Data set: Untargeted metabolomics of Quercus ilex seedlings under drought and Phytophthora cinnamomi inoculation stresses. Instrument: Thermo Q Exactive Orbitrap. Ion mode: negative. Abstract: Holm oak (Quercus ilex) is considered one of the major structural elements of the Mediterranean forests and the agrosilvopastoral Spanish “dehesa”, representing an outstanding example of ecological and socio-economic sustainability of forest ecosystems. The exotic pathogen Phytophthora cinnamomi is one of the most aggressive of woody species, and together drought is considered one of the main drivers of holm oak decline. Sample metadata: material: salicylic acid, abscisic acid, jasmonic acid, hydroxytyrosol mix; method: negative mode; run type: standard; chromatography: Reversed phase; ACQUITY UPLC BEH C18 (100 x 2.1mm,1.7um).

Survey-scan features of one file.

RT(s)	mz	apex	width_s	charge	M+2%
34	238.9124	2.7e5	10	-	-
34	404.8747	1.6e5	6	-	-
34	322.9134	1.0e5	4	-	-
34	318.8531	1.0e5	6	-	-
34	313.1140	8.9e4	10	-	-
34	346.8860	8.8e4	5	-	-
35	336.8871	1.0e6	6	-	-
35	185.0454	8.3e5	6	-	-
35	118.9267	6.9e5	5	-	-
35	412.8822	6.3e5	6	-	-
35	236.8871	5.5e5	9	-	-
35	184.9436	4.6e5	13	-	-
35	154.9048	3.4e5	224	-	-
35	316.8533	3.4e5	6	-	-
35	434.8642	3.2e5	10	-	-
35	278.8987	2.9e5	26	-	-
35	266.8821	2.7e5	6	-	-
35	296.8714	2.5e5	11	-	-
35	200.8902	2.3e5	8	-	-
35	274.8870	2.0e5	6	-	-
35	218.9325	1.8e5	6	-	-
35	178.8842	1.2e5	5	-	-
35	232.9318	1.1e5	5	-	-
35	298.8670	1.1e5	5	-	-
35	431.1922	1.0e5	5	-	-
35	186.9390	9.6e4	5	-	-
35	414.8580	9.5e4	5	-	-
35	346.8425	9.2e4	4	-	-
35	412.8696	8.9e4	6	-	-
35	237.8874	8.8e4	4	-	-
35	398.8575	8.3e4	4	-	-
35	306.8977	8.0e4	6	-	-
35	186.9294	7.9e4	4	-	-
36	292.9235	9.6e5	6	-	-
36	164.9475	3.1e5	6	-	-
36	456.8464	1.8e5	5	-	-
36	96.5188	1.7e5	6	-	-
36	284.8685	1.6e5	7	-	-
36	97.4233	1.5e5	6	-	-
36	330.8702	1.3e5	5	-	-
36	264.9098	1.3e5	8	-	-
36	110.9853	1.2e5	6	-	-
36	310.9153	1.0e5	5	-	-
36	214.9339	1.0e5	5	-	-
36	178.9401	1.0e5	5	-	-
36	348.8431	9.5e4	4	-	-
36	324.8598	9.4e4	6	-	-
36	115.0398	9.2e4	9	-	-
36	189.9315	9.0e4	6	-	-
36	300.8810	8.9e4	4	-	-
36	164.9445	7.9e4	5	-	-
37	140.9860	4.2e5	110	-	-
37	389.8513	4.0e5	5	-	-
37	98.9558	3.1e5	5	-	-
37	227.9127	2.4e5	4	-	-
37	367.8166	1.7e5	5	-	-
37	294.8712	1.5e5	5	-	-
37	278.8551	1.5e5	5	-	-
37	134.9433	1.1e5	7	-	-
37	250.8659	9.1e4	3	-	-
37	230.0286	8.8e4	6	-	-
37	427.8491	8.4e4	5	-	-
37	293.8636	1.0e6	123	-	-
37	315.8450	7.7e5	130	-	-
37	213.8971	5.2e5	6	-	-
37	197.9023	4.8e5	161	-	-
37	345.8345	4.3e5	6	-	-
37	170.9414	3.8e5	165	-	-
37	231.8632	3.6e5	128	-	-
37	465.7937	3.0e5	5	-	-
37	443.8116	3.0e5	5	-	-
37	441.8228	2.8e5	4	-	-
37	341.8505	2.7e5	5	-	-
37	277.0329	2.3e5	130	-	-
37	202.9070	1.7e5	6	-	-
37	160.8927	1.4e5	9	-	-
37	487.7760	1.3e5	3	-	-
37	410.7908	1.2e5	3	-	-
37	307.8834	1.1e5	5	-	-
37	161.9256	1.0e5	6	-	-
37	114.9515	1.0e5	6	-	-
37	160.9763	8.1e4	6	-	-
38	239.8967	4.5e5	164	-	-
38	358.8194	3.7e5	149	-	-
38	206.8992	1.2e5	8	-	-
39	113.5540	8.2e5	4	-	-
39	216.0130	4.7e5	23	-	-
39	359.8620	2.6e5	14	-	-
39	383.8326	2.1e5	45	-	-
39	78.9574	1.8e5	3	-	-
40	425.9089	1.1e6	3	-	-
40	264.9342	7.6e5	3	-	-
40	111.9975	7.6e5	5	-	-
40	368.9189	5.3e5	3	-	-
40	91.4610	5.2e5	4	-	-
40	478.9222	5.1e5	4	-	-
40	402.8987	4.8e5	2	-	-
40	352.9029	4.1e5	6	-	-
40	575.8627	3.6e5	3	-	-
40	520.9095	3.2e5	3	-	-
40	252.9034	2.9e5	6	-	-
40	346.9368	2.2e5	3	-	-
40	203.9061	2.0e5	120	-	-
40	360.8978	1.6e5	15	-	-
41	293.0488	8.7e5	5	-	-
41	507.8751	7.7e5	4	-	-
41	371.9006	6.3e5	5	-	-
41	305.0487	6.2e5	5	-	-
41	166.9936	4.8e5	3	-	-
41	213.9107	4.4e5	5	-	-
41	287.0382	4.2e5	5	-	-
41	334.9111	4.0e5	5	-	-
41	228.6046	4.0e5	3	-	-
41	225.3692	3.7e5	3	-	-
41	260.9161	3.5e5	4	-	-
41	309.9008	2.9e5	7	-	-
41	275.0382	2.3e5	5	-	-
41	361.8508	2.2e5	7	-	-
41	208.9168	2.1e5	16	-	-
41	299.8503	2.1e5	6	-	-
41	421.8832	2.0e5	4	-	-
41	105.0192	1.9e5	82	-	-
41	314.9522	1.9e5	4	-	-
41	190.8883	1.6e5	13	-	-
41	563.7705	1.6e5	9	-	-
41	266.9236	5.6e5	5	-	-
41	272.8898	3.8e5	92	-	-
41	102.9334	2.5e5	7	-	-
41	91.4600	2.0e5	8	-	-
42	315.8638	1.3e5	46	-	-
43	96.9656	2.7e5	4	-	-
43	110.9759	2.6e5	9	-	-
43	148.0614	2.4e5	288	-	-
43	164.9465	2.3e5	2	-	-
43	300.9317	2.2e5	3	-	-
43	96.5195	1.6e5	12	-	-
43	97.4231	1.5e5	3	-	-
43	219.0145	1.3e5	15	-	-
44	118.9265	4.7e5	7	-	-
44	413.8222	2.0e5	111	-	-
44	178.9401	1.2e5	20	-	-
44	308.9265	9.2e4	11	-	-
44	194.9674	8.2e4	10	-	-
45	241.8823	2.4e5	109	-	-
45	128.0353	2.0e5	9	-	-
45	162.0489	1.9e5	352	-	-
45	309.8561	1.2e5	8	-	-
46	127.0035	1.2e5	68	-	-
46	280.9259	9.3e4	10	-	-
46	96.9736	6.2e5	4	-	-
46	200.9332	2.6e5	200	-	-
46	256.9550	1.6e5	7	-	-
46	156.9003	1.5e5	84	-	-
46	116.9326	1.4e5	11	-	-
46	113.1226	1.4e5	9	-	-
46	242.8921	1.2e5	7	-	-
46	233.8603	1.2e5	41	-	-
46	237.9075	1.1e5	81	-	-
46	254.8846	9.9e4	33	-	-
46	409.8438	9.3e4	8	-	-
46	346.8428	8.4e4	94	-	-
46	84.9907	7.7e4	15	-	-
47	96.9663	4.5e5	3	-	-
47	130.9441	2.1e5	16	-	-
47	159.0298	2.1e5	11	-	-
47	156.8947	1.7e5	13	-	-
47	208.0542	1.6e5	63	-	-
47	96.5186	1.3e5	9	-	-
47	97.4238	1.3e5	7	-	-
47	169.0505	9.3e4	8	-	-
47	110.9855	8.6e4	4	-	-
47	238.9009	7.7e4	12	-	-
48	205.9020	1.3e5	35	-	-
48	393.8224	1.3e5	56	-	-
48	411.8334	1.0e5	26	-	-
48	414.8303	8.6e4	6	-	-
48	215.0329	8.4e4	67	-	-
48	189.9315	8.3e4	19	-	-
48	237.8877	8.0e4	10	-	-
49	289.0330	1.7e5	20	-	-
49	186.9389	9.1e4	34	-	-
50	314.8960	1.4e5	25	-	-
50	250.8662	9.1e4	109	-	-
50	175.0247	1.2e5	10	-	-
50	257.9060	9.2e4	5	-	-
51	267.9343	1.1e6	6	-	-
51	221.9288	8.6e5	6	-	-
51	371.8771	2.1e5	5	-	-
51	232.9022	2.0e5	107	-	-
51	238.9128	1.9e5	103	-	-
51	227.8944	1.7e5	13	-	-
51	323.8830	1.6e5	5	-	-
51	176.9325	1.3e5	6	-	-
51	289.9159	1.2e5	4	-	-
51	423.8489	9.8e4	5	-	-
51	265.8684	9.1e4	19	-	-
51	271.9113	8.0e4	4	-	-
51	240.9028	7.7e4	11	-	-
52	317.9165	3.5e5	5	-	-
52	299.9425	3.0e5	4	-	-
